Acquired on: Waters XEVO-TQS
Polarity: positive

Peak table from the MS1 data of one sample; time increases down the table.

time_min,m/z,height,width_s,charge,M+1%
9.36,98.267,2.1e7,8,-,-
9.36,148.154,2.0e7,8,-,-
9.36,147.770,2.0e7,8,-,-
9.36,142.391,1.9e7,8,-,-
9.36,147.898,1.9e7,8,-,-
9.36,97.499,1.8e7,8,-,-
9.36,139.445,1.8e7,8,-,-
9.36,267.835,1.7e7,8,-,-
9.36,104.031,1.5e7,8,-,-
9.36,103.839,1.5e7,8,-,-
9.36,267.643,1.4e7,8,-,-
9.36,103.903,1.4e7,8,-,-
9.36,268.091,1.3e7,8,-,-
9.36,103.967,1.2e7,8,-,-
9.36,104.095,1.2e7,8,-,-
9.36,103.711,1.2e7,8,-,-
9.36,268.156,1.1e7,8,-,-
9.36,103.583,1.0e7,8,-,-
9.40,145.465,8.9e7,10,-,-
9.40,141.942,8.7e7,8,-,-
9.40,141.814,8.4e7,8,-,-
9.40,142.006,8.4e7,8,-,-
9.40,141.878,8.3e7,8,-,-
9.40,142.070,8.1e7,8,-,-
9.40,141.750,8.0e7,8,-,-
9.40,142.135,7.9e7,8,-,-
9.40,145.849,4.9e7,14,-,-
9.40,147.450,4.9e7,14,-,-
9.40,145.977,4.5e7,14,-,-
9.40,145.721,4.5e7,10,-,-
9.40,146.169,4.4e7,14,-,-
9.40,154.750,4.3e7,8,-,-
9.40,145.785,4.3e7,14,-,-
9.40,154.878,4.3e7,8,-,-
9.40,146.105,4.3e7,10,-,-
9.40,155.134,4.1e7,8,-,-
9.40,155.006,4.1e7,8,-,-
9.40,145.657,4.1e7,10,-,-
9.40,154.686,4.1e7,8,-,-
9.40,145.529,4.0e7,10,-,-
9.40,155.070,3.9e7,8,-,-
9.40,146.233,3.8e7,10,-,-
9.40,154.942,3.8e7,8,-,-
9.40,145.593,3.7e7,10,-,-
9.40,154.814,3.7e7,8,-,-
9.40,154.622,3.6e7,8,-,-
9.40,125.869,3.6e7,8,-,-
9.40,146.361,3.6e7,10,-,-
9.40,155.198,3.6e7,8,-,-
9.40,125.805,3.5e7,8,-,-
9.40,126.189,3.4e7,8,-,-
9.40,126.061,3.4e7,8,-,-
9.40,155.262,3.3e7,8,-,-
9.40,126.125,3.3e7,8,-,-
9.40,139.957,3.2e7,8,-,-
9.40,139.701,3.2e7,8,-,-
9.40,146.297,3.2e7,10,-,-
9.40,125.740,3.1e7,8,-,-
9.40,166.853,3.1e7,8,-,-
9.40,140.085,3.1e7,8,-,-
9.40,166.917,2.9e7,8,-,-
9.40,125.676,2.9e7,8,-,-
9.40,125.612,2.9e7,8,-,-
9.40,154.494,2.9e7,8,-,-
9.40,166.981,2.9e7,8,-,-
9.40,167.045,2.8e7,8,-,-
9.40,140.149,2.7e7,8,-,-
9.40,139.573,2.7e7,8,-,-
9.40,113.957,2.7e7,8,-,-
9.40,125.548,2.6e7,8,-,-
9.40,140.213,2.6e7,8,-,-
9.40,114.085,2.6e7,8,-,-
9.40,139.829,2.6e7,8,-,-
9.40,114.149,2.6e7,6,-,-
9.40,113.893,2.6e7,8,-,-
9.40,113.765,2.6e7,8,-,-
9.40,139.765,2.5e7,8,-,-
9.40,166.597,2.3e7,8,-,-
9.40,167.301,2.3e7,8,-,-
9.40,113.637,2.3e7,8,-,-
9.40,147.834,2.2e7,8,-,-
9.40,140.277,2.2e7,8,-,-
9.40,125.484,2.2e7,8,-,-
9.40,147.642,2.1e7,8,-,-
9.40,166.533,2.0e7,8,-,-
9.40,147.706,2.0e7,8,-,-
9.40,147.962,1.9e7,8,-,-
9.40,148.026,1.9e7,8,-,-
9.40,148.218,1.9e7,8,-,-
9.40,139.509,1.9e7,8,-,-
9.40,147.578,1.7e7,8,-,-
9.40,167.365,1.7e7,8,-,-
9.40,265.978,1.7e7,8,-,-
9.40,148.282,1.5e7,8,-,-
9.40,166.469,1.5e7,8,-,-
9.40,103.775,1.4e7,8,-,-
9.40,265.466,1.1e7,8,-,-
9.47,177.867,6.3e6,12,-,-
9.47,178.188,5.8e6,14,-,-
9.47,177.611,5.4e6,8,-,-
